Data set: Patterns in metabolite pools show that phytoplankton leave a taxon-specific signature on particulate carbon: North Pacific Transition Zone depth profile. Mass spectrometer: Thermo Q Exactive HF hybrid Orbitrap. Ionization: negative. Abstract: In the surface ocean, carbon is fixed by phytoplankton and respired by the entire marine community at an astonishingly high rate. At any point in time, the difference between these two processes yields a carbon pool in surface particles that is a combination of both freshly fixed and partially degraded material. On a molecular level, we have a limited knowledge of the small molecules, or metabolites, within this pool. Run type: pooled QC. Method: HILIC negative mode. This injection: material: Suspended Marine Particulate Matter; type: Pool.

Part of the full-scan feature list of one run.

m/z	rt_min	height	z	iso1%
268.072	0.31	1.4e5	-	-
60.957	0.33	3.1e5	-	-
167.053	0.33	1.5e5	-	-
80.916	0.33	1.3e5	-	-
171.138	0.35	3.4e5	-	-
157.015	0.35	2.2e5	-	-
213.073	0.35	1.4e5	-	-
199.170	0.35	1.4e5	-	-
151.039	0.35	1.3e5	-	-
214.833	0.35	1.1e5	-	-
143.915	0.36	1.4e5	-	-
130.930	0.36	1.2e5	-	-
60.973	0.38	1.3e5	-	-
127.039	0.38	9.5e4	-	-
311.170	0.39	1.2e5	-	-
227.578	0.41	1.9e5	-	-
60.974	0.41	1.9e5	-	-
61.011	0.41	1.5e5	-	-
111.019	0.41	1.0e5	-	-
116.906	0.44	1.2e5	-	-
82.029	0.45	2.4e5	-	-
134.035	0.45	1.4e5	-	-
60.948	0.47	4.2e5	-	-
61.036	0.48	3.3e5	-	-
158.008	0.48	1.5e5	-	-
81.045	0.48	1.5e5	-	-
120.056	0.48	1.0e5	-	-
107.035	0.50	3.2e5	-	-
91.029	0.50	2.1e5	-	-
428.837	0.50	1.7e5	-	-
92.024	0.50	1.4e5	-	-
132.056	0.52	2.6e5	-	-
79.956	0.52	1.3e5	-	-
105.935	0.53	1.1e5	-	-
227.573	0.55	2.3e5	-	-
60.974	0.56	1.8e5	-	-
65.997	0.56	1.7e5	-	-
325.185	0.56	1.2e5	-	-
112.985	0.56	1.2e5	-	-
114.019	0.56	9.8e4	-	-
123.055	0.58	1.3e5	-	-
118.903	0.58	1.0e5	-	-
96.976	0.58	9.7e4	-	-
214.081	0.58	9.0e4	-	-
61.003	0.59	3.1e5	-	-
116.906	0.59	1.1e5	-	-
110.035	0.59	9.2e4	-	-
241.997	0.62	1.3e5	-	-
91.039	0.64	1.3e5	-	-
151.039	0.64	1.3e5	-	-
212.835	0.64	9.1e4	-	-
311.169	0.65	1.3e5	-	-
61.005	0.67	1.6e5	-	-
60.978	0.67	1.5e5	-	-
421.169	0.67	1.2e5	-	-
110.024	0.67	9.0e4	-	-
60.957	0.72	2.9e5	-	-
80.916	0.72	1.4e5	-	-
61.010	0.76	1.7e5	-	-
348.870	0.76	1.2e5	-	-
160.911	0.78	1.3e5	-	-
293.177	0.78	1.1e5	-	-
227.567	0.81	2.3e5	-	-
81.045	0.81	1.4e5	-	-
114.019	0.81	1.2e5	-	-
151.039	0.81	9.0e4	-	-
61.009	0.82	1.9e5	-	-
238.109	0.82	1.9e5	-	-
116.906	0.84	1.5e5	-	-
135.044	0.85	7.6e4	-	-
171.066	0.90	1.2e5	-	-
60.957	0.93	3.8e5	-	-
256.237	0.98	3.4e5	-	-
158.008	0.98	1.4e5	-	-
281.249	0.99	1.4e5	-	-
130.930	0.99	1.3e5	-	-
91.029	1.02	3.4e5	-	-
227.563	1.02	1.9e5	-	-
336.328	1.02	1.2e5	-	-
421.169	1.02	1.1e5	-	-
311.169	1.02	1.1e5	-	-
99.019	1.02	9.3e4	-	-
205.160	1.02	9.2e4	-	-
157.050	1.04	1.6e5	-	-
61.010	1.07	2.1e5	-	-
214.081	1.07	6.6e4	-	-
293.177	1.08	9.8e4	-	-
128.035	1.10	8.3e4	-	-
250.037	1.11	1.0e5	-	-
82.029	1.14	1.5e5	-	-
111.019	1.14	1.2e5	-	-
79.956	1.14	1.1e5	-	-
238.128	1.14	8.4e4	-	-
61.027	1.16	3.5e5	-	-
206.047	1.16	1.7e5	-	-
336.328	1.16	8.3e4	-	-
227.558	1.17	2.1e5	-	-
239.140	1.19	2.0e5	-	-
101.023	1.19	1.8e5	-	-
80.916	1.20	1.5e5	-	-
61.011	1.20	1.4e5	-	-
158.008	1.20	1.4e5	-	-
102.055	1.20	1.2e5	-	-
158.911	1.22	1.5e5	-	-
138.019	1.22	1.2e5	-	-
112.985	1.22	9.9e4	-	-
346.873	1.22	9.1e4	-	-
130.930	1.25	1.4e5	-	-
338.910	1.25	1.2e5	-	-
325.185	1.27	1.7e5	-	-
167.053	1.27	1.2e5	-	-
227.554	1.30	2.1e5	-	-
124.051	1.30	1.9e5	-	-
173.045	1.30	1.1e5	-	-
421.169	1.30	1.1e5	-	-
213.073	1.30	1.0e5	-	-
164.035	1.31	9.9e4	-	-
300.980	1.33	2.2e5	-	-
61.009	1.34	2.0e5	-	-
428.837	1.34	1.7e5	-	-
160.911	1.34	1.5e5	-	-
89.023	1.34	1.3e5	-	-
60.974	1.37	1.9e5	-	-
134.035	1.37	1.9e5	-	-
78.918	1.37	1.3e5	-	-
119.034	1.39	8.7e4	-	-
61.009	1.42	2.0e5	-	-
79.956	1.43	1.4e5	-	-
111.019	1.43	9.9e4	-	-
265.148	1.45	3.2e5	-	-
60.957	1.45	2.6e5	-	-
311.169	1.45	1.9e5	-	-
297.154	1.45	1.6e5	-	-
210.059	1.45	8.2e4	-	-
82.040	1.46	3.8e5	-	-
82.029	1.46	3.5e5	-	-
61.003	1.48	4.2e5	-	-
96.976	1.52	1.8e5	-	-
60.979	1.54	1.5e5	-	-
165.040	1.54	1.4e5	-	-
289.181	1.54	1.2e5	-	-
293.177	1.56	3.3e5	-	-
129.055	1.56	1.7e5	-	-
184.007	1.57	1.1e5	-	-
331.193	1.59	1.8e5	-	-
338.239	1.59	1.7e5	-	-
249.971	1.60	1.8e5	-	-
162.982	1.62	3.6e5	-	-
247.134	1.62	2.4e5	-	-
560.877	1.62	1.8e5	-	-
239.060	1.62	1.6e5	-	-
185.154	1.62	1.0e5	-	-
338.910	1.62	9.0e4	-	-
79.956	1.63	1.4e5	-	-
250.037	1.63	1.2e5	-	-
72.992	1.63	1.2e5	-	-
233.119	1.63	1.0e5	-	-
349.203	1.65	1.8e5	-	-
354.234	1.65	1.6e5	-	-
171.066	1.65	1.4e5	-	-
81.045	1.65	1.2e5	-	-
212.835	1.65	1.2e5	-	-
110.035	1.65	1.2e5	-	-
227.548	1.66	2.0e5	-	-
100.985	1.66	1.4e5	-	-
365.198	1.66	9.0e4	-	-
325.185	1.66	8.5e4	-	-
372.245	1.68	3.5e5	-	-
194.043	1.68	1.7e5	-	-
61.018	1.72	4.0e5	-	-
227.550	1.72	2.1e5	-	-
123.901	1.74	4.0e5	-	-
60.974	1.74	1.9e5	-	-
130.930	1.74	1.2e5	-	-
356.250	1.75	3.3e5	-	-
205.867	1.75	2.7e5	-	-
207.103	1.75	2.4e5	-	-
125.899	1.75	2.1e5	-	-
149.009	1.75	1.4e5	-	-
214.833	1.75	1.4e5	-	-
281.249	1.77	1.4e5	-	-
98.966	1.77	1.3e5	-	-
132.867	1.77	8.8e4	-	-
213.073	1.78	1.1e5	-	-
96.976	1.78	1.1e5	-	-
203.869	1.80	2.8e5	-	-
132.056	1.80	1.5e5	-	-
250.037	1.80	1.3e5	-	-
336.328	1.81	1.2e5	-	-
227.546	1.88	2.2e5	-	-
311.169	1.88	1.4e5	-	-
243.172	1.88	1.3e5	-	-
105.935	1.89	1.1e5	-	-
242.176	1.91	1.8e5	-	-
119.034	1.92	1.1e5	-	-
213.073	1.92	8.8e4	-	-
171.102	1.94	3.0e5	-	-
163.076	1.94	1.9e5	-	-
112.985	1.97	1.9e5	-	-
61.010	1.97	1.5e5	-	-
115.939	1.97	1.5e5	-	-
145.086	1.98	1.4e5	-	-
226.054	2.00	1.6e5	-	-
88.003	2.00	1.2e5	-	-
102.055	2.01	1.8e5	-	-
293.177	2.01	1.3e5	-	-
61.010	2.03	1.6e5	-	-
229.156	2.03	1.1e5	-	-
151.039	2.03	9.1e4	-	-
210.059	2.03	7.9e4	-	-
383.097	2.04	2.2e5	-	-
281.249	2.06	9.7e4	-	-
100.985	2.07	1.7e5	-	-
421.170	2.09	1.7e5	-	-
346.873	2.09	9.5e4	-	-
91.029	2.10	1.9e5	-	-
114.019	2.10	1.5e5	-	-
96.008	2.10	1.1e5	-	-
145.051	2.10	8.9e4	-	-
98.966	2.12	1.1e5	-	-
160.911	2.12	1.1e5	-	-
138.019	2.13	3.7e5	-	-
157.086	2.13	1.8e5	-	-
149.060	2.13	1.2e5	-	-
227.093	2.13	9.9e4	-	-
154.087	2.15	2.4e5	-	-
227.543	2.15	2.3e5	-	-
428.838	2.15	1.9e5	-	-
213.073	2.15	1.0e5	-	-
61.005	2.17	2.3e5	-	-
239.140	2.17	2.2e5	-	-
123.901	2.18	3.8e5	-	-
241.997	2.18	1.1e5	-	-
132.867	2.18	1.0e5	-	-
325.185	2.20	1.0e5	-	-
131.071	2.21	2.4e5	-	-
98.966	2.21	1.1e5	-	-
215.074	2.21	8.6e4	-	-
61.027	2.23	3.5e5	-	-
199.097	2.23	3.0e5	-	-
171.066	2.23	1.5e5	-	-
181.087	2.23	1.2e5	-	-
212.835	2.23	9.9e4	-	-
113.060	2.23	8.3e4	-	-
100.960	2.24	4.5e5	-	-
74.990	2.24	3.8e5	-	-
163.076	2.24	3.2e5	-	-
92.021	2.24	2.4e5	-	-
93.018	2.24	2.2e5	-	-
135.044	2.24	2.0e5	-	-
173.118	2.24	1.2e5	-	-
210.059	2.24	1.1e5	-	-
139.006	2.26	2.2e5	-	-
60.957	2.26	2.0e5	-	-
96.976	2.26	1.1e5	-	-
157.050	2.27	2.1e5	-	-
143.071	2.27	2.0e5	-	-
184.007	2.27	1.1e5	-	-
167.087	2.27	1.1e5	-	-
204.124	2.29	2.0e5	-	-
226.109	2.29	1.7e5	-	-
101.035	2.30	3.1e5	-	-
88.003	2.30	1.7e5	-	-
102.055	2.30	1.1e5	-	-
169.098	2.32	3.4e5	-	-
227.541	2.32	2.0e5	-	-
143.034	2.32	2.0e5	-	-
60.978	2.32	1.3e5	-	-
562.874	2.32	9.1e4	-	-
60.974	2.33	2.1e5	-	-
268.072	2.35	2.4e5	-	-
61.010	2.35	2.3e5	-	-
60.975	2.35	1.8e5	-	-
117.018	2.35	1.5e5	-	-
72.992	2.35	1.3e5	-	-
173.045	2.35	1.1e5	-	-
170.996	2.38	3.9e5	-	-
90.970	2.39	1.1e5	-	-
132.056	2.42	2.5e5	-	-
250.037	2.42	1.1e5	-	-
91.029	2.44	3.6e5	-	-
145.051	2.44	2.6e5	-	-
134.035	2.44	1.9e5	-	-
81.045	2.44	1.7e5	-	-
79.956	2.44	1.4e5	-	-
114.019	2.44	1.1e5	-	-
80.916	2.45	1.5e5	-	-
346.873	2.47	1.4e5	-	-
102.055	2.47	1.2e5	-	-
60.974	2.48	1.9e5	-	-
100.039	2.48	1.4e5	-	-
138.019	2.48	1.2e5	-	-
96.008	2.48	1.1e5	-	-
99.044	2.48	1.1e5	-	-
82.040	2.51	4.2e5	-	-
82.029	2.51	2.0e5	-	-
110.035	2.51	1.7e5	-	-
98.966	2.54	1.2e5	-	-
61.009	2.59	2.1e5	-	-
124.051	2.59	2.0e5	-	-
249.971	2.59	1.8e5	-	-
61.011	2.59	1.5e5	-	-
212.835	2.61	1.6e5	-	-
61.027	2.62	4.0e5	-	-
102.055	2.62	1.2e5	-	-
132.056	2.64	2.6e5	-	-
60.974	2.64	1.8e5	-	-
81.045	2.65	1.3e5	-	-
213.073	2.67	1.2e5	-	-
96.976	2.67	9.5e4	-	-
61.005	2.68	2.2e5	-	-
101.023	2.68	1.1e5	-	-
302.034	2.70	1.2e5	-	-
100.985	2.74	1.5e5	-	-
60.957	2.76	3.2e5	-	-
227.540	2.76	1.8e5	-	-
60.978	2.77	1.9e5	-	-
115.939	2.77	1.3e5	-	-
560.877	2.80	2.1e5	-	-
562.875	2.80	1.3e5	-	-
167.053	2.80	1.3e5	-	-
138.019	2.80	1.2e5	-	-
96.976	2.82	1.4e5	-	-
160.911	2.82	1.1e5	-	-
61.036	2.83	3.1e5	-	-
82.029	2.83	2.0e5	-	-
79.956	2.83	1.3e5	-	-
102.055	2.85	1.2e5	-	-
281.249	2.85	1.1e5	-	-
311.169	2.85	1.0e5	-	-
114.019	2.85	9.7e4	-	-
115.003	2.88	9.6e4	-	-
107.044	2.88	8.1e4	-	-
80.916	2.90	1.1e5	-	-
336.328	2.90	9.8e4	-	-
60.974	2.91	2.2e5	-	-
125.899	2.91	1.9e5	-	-
72.992	2.91	1.3e5	-	-
132.056	2.94	3.3e5	-	-
226.054	2.94	1.3e5	-	-
132.867	2.94	1.1e5	-	-
227.537	2.96	2.2e5	-	-
100.039	2.96	1.4e5	-	-
209.045	2.97	1.1e5	-	-
125.035	3.00	2.1e5	-	-
117.928	3.00	1.4e5	-	-
215.074	3.00	8.2e4	-	-
61.009	3.02	1.9e5	-	-
112.998	3.02	1.7e5	-	-
227.533	3.02	1.7e5	-	-
158.008	3.02	1.5e5	-	-
145.051	3.03	2.5e5	-	-
120.056	3.03	2.2e5	-	-
125.899	3.06	1.4e5	-	-
72.992	3.06	1.4e5	-	-
325.185	3.06	1.3e5	-	-
60.977	3.06	1.2e5	-	-
127.896	3.08	7.7e4	-	-
210.059	3.09	1.1e5	-	-
61.027	3.11	3.2e5	-	-
100.039	3.12	1.3e5	-	-
96.976	3.14	1.5e5	-	-
226.054	3.14	1.4e5	-	-
61.027	3.17	3.3e5	-	-
82.029	3.17	3.2e5	-	-
81.045	3.17	2.5e5	-	-
110.035	3.17	2.5e5	-	-
105.045	3.17	2.1e5	-	-
88.003	3.17	1.9e5	-	-
171.066	3.17	1.7e5	-	-
130.040	3.17	1.1e5	-	-
61.009	3.20	1.5e5	-	-
336.328	3.20	1.3e5	-	-
213.073	3.20	1.2e5	-	-
281.249	3.20	1.1e5	-	-
227.531	3.21	2.1e5	-	-
60.974	3.21	2.0e5	-	-
167.054	3.21	1.1e5	-	-
80.916	3.21	9.2e4	-	-
91.039	3.24	9.8e4	-	-
203.869	3.26	3.8e5	-	-
196.910	3.26	2.6e5	-	-
61.027	3.28	2.5e5	-	-
212.835	3.28	1.8e5	-	-
426.839	3.29	3.4e5	-	-
214.833	3.29	2.0e5	-	-
206.047	3.29	2.0e5	-	-
72.992	3.29	1.4e5	-	-
348.870	3.29	1.4e5	-	-
105.935	3.29	1.3e5	-	-
338.910	3.29	9.6e4	-	-
428.837	3.31	3.2e5	-	-
216.831	3.31	1.2e5	-	-
98.966	3.32	1.3e5	-	-
421.169	3.32	1.2e5	-	-
205.867	3.34	3.8e5	-	-
79.956	3.34	1.5e5	-	-
60.957	3.35	3.0e5	-	-
116.906	3.35	1.2e5	-	-
250.037	3.38	1.3e5	-	-
